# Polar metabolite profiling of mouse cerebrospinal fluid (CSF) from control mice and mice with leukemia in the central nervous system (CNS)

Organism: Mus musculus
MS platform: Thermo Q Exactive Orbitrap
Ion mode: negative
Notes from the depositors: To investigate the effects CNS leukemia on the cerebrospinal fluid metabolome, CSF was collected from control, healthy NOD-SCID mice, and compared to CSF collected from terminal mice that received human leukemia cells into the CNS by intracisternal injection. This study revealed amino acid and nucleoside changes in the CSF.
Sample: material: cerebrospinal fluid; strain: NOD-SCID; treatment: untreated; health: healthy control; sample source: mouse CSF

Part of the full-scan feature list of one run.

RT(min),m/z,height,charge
8.43,273.062,1.0e6,-
8.43,192.023,8.8e5,-
8.43,143.035,7.7e5,-
8.43,279.073,6.7e5,-
8.43,202.049,6.5e5,-
8.43,142.917,6.2e5,-
8.43,280.978,6.1e5,-
8.43,183.030,6.1e5,-
8.43,367.089,6.0e5,-
8.43,202.072,6.0e5,-
8.43,344.079,5.4e5,-
8.43,387.068,5.0e5,-
8.43,248.078,4.8e5,-
8.43,321.064,4.7e5,-
8.43,250.057,4.5e5,-
8.46,212.057,1.3e6,-
8.46,403.111,1.0e6,-
8.46,375.086,8.2e5,-
8.46,170.046,6.5e5,-
8.46,241.036,5.0e5,-
8.46,357.047,5.0e5,-
8.46,350.081,4.7e5,-
8.46,393.068,4.5e5,-
8.48,167.021,3.2e6,-
8.48,226.012,1.3e6,-
8.48,298.057,5.1e5,-
8.48,376.089,4.8e5,-
8.48,355.069,4.7e5,-
8.48,237.125,4.4e5,-
8.51,291.084,3.5e6,1
8.51,316.991,3.4e6,1
8.51,211.002,1.8e6,-
8.51,546.958,1.6e6,-
8.51,337.089,1.2e6,-
8.51,242.951,1.2e6,-
8.51,331.054,8.1e5,-
8.51,401.037,8.0e5,-
8.51,367.100,6.9e5,-
8.51,330.061,6.5e5,-
8.51,245.044,6.0e5,-
8.51,258.946,5.7e5,-
8.51,275.054,5.4e5,-
8.51,457.085,4.7e5,-
8.54,339.074,5.1e6,1
8.54,506.982,3.0e6,1
8.54,216.954,1.8e6,-
8.54,353.019,1.7e6,-
8.54,214.956,1.7e6,-
8.54,394.009,1.5e6,-
8.54,371.029,1.5e6,-
8.54,215.067,1.3e6,-
8.54,338.078,1.2e6,-
8.54,489.057,1.1e6,-
8.54,135.017,1.0e6,-
8.54,517.052,8.7e5,1
8.54,393.068,7.7e5,-
8.54,259.985,7.0e5,-
8.54,276.988,7.0e5,-
8.54,333.083,6.7e5,-
8.54,291.036,6.4e5,-
8.54,403.053,6.2e5,-
8.54,375.035,5.9e5,-
8.54,331.089,5.6e5,-
8.54,371.010,5.1e5,-
8.54,419.997,4.7e5,-
8.54,449.076,4.6e5,-
8.56,163.031,5.3e6,-
8.56,431.051,3.5e6,1
8.56,343.034,2.3e6,-
8.56,391.001,1.3e6,-
8.56,229.959,8.6e5,-
8.56,383.084,5.8e5,-
8.56,325.998,5.5e5,-
8.56,247.027,5.4e5,-
8.56,277.944,5.3e5,-
8.56,475.076,4.8e5,-
8.58,310.067,4.2e6,1
8.58,330.076,1.4e6,1
8.59,295.013,4.6e6,1
8.59,105.008,3.4e6,-
8.59,320.999,2.3e6,-
8.59,351.055,1.9e6,-
8.59,246.062,1.7e6,1
8.59,325.024,1.3e6,-
8.59,351.003,1.2e6,-
8.59,301.078,1.0e6,-
8.59,192.989,8.1e5,-
8.59,293.099,7.1e5,-
8.59,326.073,7.1e5,-
8.59,461.062,7.1e5,-
8.59,345.067,7.1e5,-
8.59,433.100,6.6e5,-
8.59,318.987,6.5e5,-
8.59,370.064,5.8e5,-
8.59,357.068,5.3e5,-
8.62,515.035,4.1e6,1
8.62,135.021,3.7e6,-
8.62,418.996,2.3e6,-
8.62,355.052,2.1e6,1
8.62,279.069,1.9e6,-
